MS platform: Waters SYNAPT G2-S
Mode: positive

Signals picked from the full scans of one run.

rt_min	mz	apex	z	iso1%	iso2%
10.35	323.219	4.7e3	-	-	-
10.35	311.218	4.3e3	-	-	-
10.35	619.322	3.9e3	-	-	-
10.38	321.239	1.8e4	1	19	-
10.38	368.424	7.4e3	1	31	-
10.40	338.266	7.8e3	-	-	-
10.43	385.153	1.2e4	-	-	-
10.43	323.255	1.0e4	1	20	-
10.43	239.132	9.1e3	-	-	-
10.43	255.103	5.7e3	-	-	-
10.43	427.244	5.2e3	1	29	-
10.43	296.130	4.9e3	-	-	-
10.46	283.223	1.3e4	1	17	-
10.46	327.250	9.0e3	-	-	-
10.46	547.380	5.9e3	1	34	-
10.46	591.407	5.5e3	-	-	-
10.46	503.353	4.2e3	-	-	-
10.48	331.223	9.1e3	-	-	-
10.48	727.457	8.5e3	1	43	-
10.48	619.437	7.4e3	1	34	-
10.48	372.165	5.3e3	-	-	-
10.48	771.483	4.6e3	-	-	-
10.48	663.462	4.2e3	1	41	-
10.49	551.354	8.2e4	1	26	4
10.49	595.380	6.7e4	1	27	5
10.49	507.327	6.0e4	1	22	-
10.49	639.405	3.7e4	1	33	6
10.49	463.300	2.7e4	1	24	-
10.49	683.431	1.9e4	1	33	9
10.49	419.275	1.8e4	1	25	-
10.49	575.411	1.2e4	1	31	7
10.49	375.249	8.6e3	1	24	-
10.49	529.371	3.9e3	1	36	-
10.51	531.385	1.2e4	1	29	-
10.53	397.170	8.2e3	1	21	-
10.55	371.162	2.9e4	-	-	-
10.55	422.143	7.2e3	-	-	-
10.56	297.239	4.6e4	1	16	-
10.58	633.453	6.3e3	-	-	-
10.58	569.309	4.7e3	3	83	-
10.58	583.983	4.5e3	3	86	-
10.61	421.338	7.3e4	1	19	4
10.61	325.234	2.2e4	1	15	-
10.61	399.357	1.9e4	1	25	-
10.61	296.294	1.6e4	1	19	-
10.61	589.427	1.0e4	1	33	-
10.61	437.312	4.5e3	-	-	-
10.61	754.416	4.4e3	2	87	-
10.61	406.171	4.2e3	1	32	-
10.61	776.428	4.2e3	2	79	-
10.61	554.633	3.8e3	3	88	-
10.62	545.401	1.4e4	1	29	-
10.62	732.402	4.5e3	2	95	-
10.62	710.389	4.3e3	2	75	-
10.62	688.377	4.1e3	-	-	-
10.64	473.244	6.2e3	1	40	-
10.66	501.375	1.4e4	1	27	-
10.66	561.395	1.0e4	1	33	-
10.66	605.421	5.2e3	-	-	-
10.68	473.344	2.6e4	1	23	-
10.68	429.318	2.4e4	1	25	-
10.68	517.370	2.1e4	1	28	-
10.68	341.265	2.1e4	1	22	-
10.68	385.291	2.0e4	1	19	-
10.68	337.234	1.1e4	1	21	-
10.68	517.270	5.5e3	1	41	-
10.69	447.354	5.6e3	-	-	-
10.69	457.349	5.4e3	1	26	-
10.73	351.250	1.5e4	1	19	-
10.73	339.250	9.4e3	1	20	-
10.73	302.245	8.9e3	-	-	-
10.73	429.195	4.7e3	-	-	-
10.75	311.254	9.2e4	1	15	2
10.75	559.417	4.1e3	1	36	-
10.77	355.281	2.3e4	1	22	-
10.77	357.203	5.2e3	-	-	-
10.79	515.391	4.5e3	1	33	-
10.86	267.163	1.9e4	-	-	-
10.86	283.135	1.7e4	-	-	-
10.86	324.162	6.4e3	-	-	-
10.86	243.232	4.4e3	-	-	-
10.87	443.333	1.2e4	1	28	-
10.87	487.359	1.0e4	1	24	-
10.90	399.307	8.2e3	1	27	-
10.90	222.146	3.7e3	-	-	-
10.95	325.271	2.0e4	1	18	-
10.97	369.296	4.0e3	1	28	-
11.00	449.370	2.7e4	1	24	-
11.00	427.388	1.9e4	1	29	-
11.00	304.260	1.8e4	1	18	-
11.00	282.279	1.5e4	-	-	-
11.00	324.326	1.2e4	1	19	-
11.00	309.150	5.9e3	-	-	-
11.00	293.178	5.9e3	-	-	-
11.02	353.266	1.7e4	1	20	-
11.02	229.141	4.5e3	-	-	-
11.05	361.234	6.0e3	-	-	-
11.05	161.096	5.0e3	-	-	-
11.05	249.185	3.7e3	-	-	-
11.12	413.322	5.0e3	1	29	-
11.12	457.348	4.2e3	-	-	-
11.15	250.177	4.9e3	-	-	-
11.19	385.235	7.1e3	-	-	-
11.19	668.617	4.7e3	-	-	-
11.21	831.683	9.0e3	1	52	-
11.26	550.628	8.2e3	1	42	-
11.34	295.194	8.3e4	1	13	-
11.34	311.166	7.9e4	1	15	-
11.34	352.193	2.9e4	1	21	-
11.34	271.262	2.3e4	-	-	-
11.34	441.123	1.1e4	-	-	-
11.34	313.204	8.8e3	-	-	-
11.34	301.211	8.5e3	-	-	-
11.34	329.176	6.8e3	-	-	-
11.34	357.230	4.4e3	-	-	-
11.34	373.203	4.2e3	-	-	-
11.34	617.380	3.9e3	3	110	-
11.36	588.029	1.1e4	3	90	-
11.36	602.704	6.1e3	3	102	-
11.36	848.536	3.9e3	2	91	-
11.37	544.004	3.4e4	3	92	-
11.37	558.678	2.5e4	3	82	-
11.37	573.355	1.6e4	3	97	-
11.37	804.510	1.3e4	2	74	-
11.37	826.523	7.4e3	2	87	-
11.39	514.653	5.6e4	3	81	-
11.39	529.328	5.0e4	3	75	-
11.39	760.484	2.8e4	2	80	-
11.39	782.498	1.9e4	2	88	-
11.39	749.493	5.7e3	2	85	-
11.39	512.999	4.1e3	3	94	-
11.39	512.647	4.0e3	3	73	-
11.39	771.506	3.9e3	2	93	-
11.41	499.977	5.4e4	3	78	-
11.41	485.302	4.8e4	3	74	-
11.41	716.459	4.8e4	2	75	-
11.41	738.471	3.8e4	2	82	-
11.41	727.480	8.7e3	2	77	-
11.41	705.467	8.5e3	2	79	-
11.41	713.980	4.7e3	2	86	-
11.41	735.992	4.7e3	2	75	-
11.41	498.324	3.7e3	3	70	-
11.43	694.445	4.6e4	2	64	-
11.43	672.433	4.5e4	2	66	-
11.43	470.627	3.7e4	3	62	-
11.43	455.952	2.1e4	3	76	-
11.43	683.454	9.2e3	2	73	-
11.43	661.441	8.3e3	2	78	-
11.43	672.465	6.0e3	2	63	-
11.43	691.967	5.1e3	2	70	-
11.43	650.450	4.5e3	2	72	-
11.43	669.954	4.4e3	2	62	-
11.44	413.265	1.1e5	1	20	3
11.44	650.419	3.4e4	2	66	-
11.44	628.406	2.5e4	2	66	-
11.44	441.278	1.1e4	3	71	-
11.44	639.428	6.4e3	2	66	-
11.44	426.601	5.8e3	3	63	-
11.44	337.182	5.5e3	-	-	-
11.44	617.415	5.2e3	2	61	-
11.44	321.209	4.0e3	-	-	-
11.44	628.437	3.9e3	2	70	-
11.46	606.393	1.6e4	2	62	-
11.46	584.380	9.6e3	2	49	-
11.46	310.310	6.2e3	-	-	-
11.46	429.239	4.8e3	-	-	-
11.46	332.291	4.8e3	-	-	-
11.49	393.300	1.3e4	1	25	-
11.49	562.367	5.0e3	2	59	-
11.50	381.297	4.7e4	1	21	-
11.50	341.305	9.9e3	1	23	-
11.50	443.266	4.5e3	-	-	-
11.56	871.715	8.2e3	-	-	-
11.59	441.371	5.9e3	-	-	-
11.61	427.281	3.0e4	1	26	4
11.61	385.178	1.1e4	1	22	-
11.63	411.186	3.7e3	-	-	-
11.81	441.297	8.0e5	1	24	3
11.81	519.239	1.8e4	1	29	13
11.81	331.121	6.5e3	1	20	-
11.83	457.270	2.2e4	1	27	11
11.83	419.314	1.1e4	1	27	-
11.83	503.267	8.8e3	1	32	13
11.83	626.724	5.1e3	3	96	-
11.83	275.163	3.9e3	-	-	-
11.85	597.373	1.5e4	3	93	-
11.85	612.049	9.7e3	3	93	-
11.85	537.393	9.0e3	1	33	-
11.85	127.148	4.1e3	-	-	-
11.85	884.565	3.9e3	2	110	-
11.87	582.698	2.4e4	3	96	-
11.87	862.551	7.2e3	2	94	-
11.87	575.374	3.7e3	3	104	-
11.88	553.348	4.9e4	3	82	-
11.88	568.023	3.5e4	3	89	-
11.88	818.527	2.0e4	2	93	-
11.88	840.539	1.2e4	2	87	-
11.88	807.535	6.1e3	2	87	-
11.88	546.022	6.1e3	3	86	-
11.88	560.696	4.9e3	3	86	-
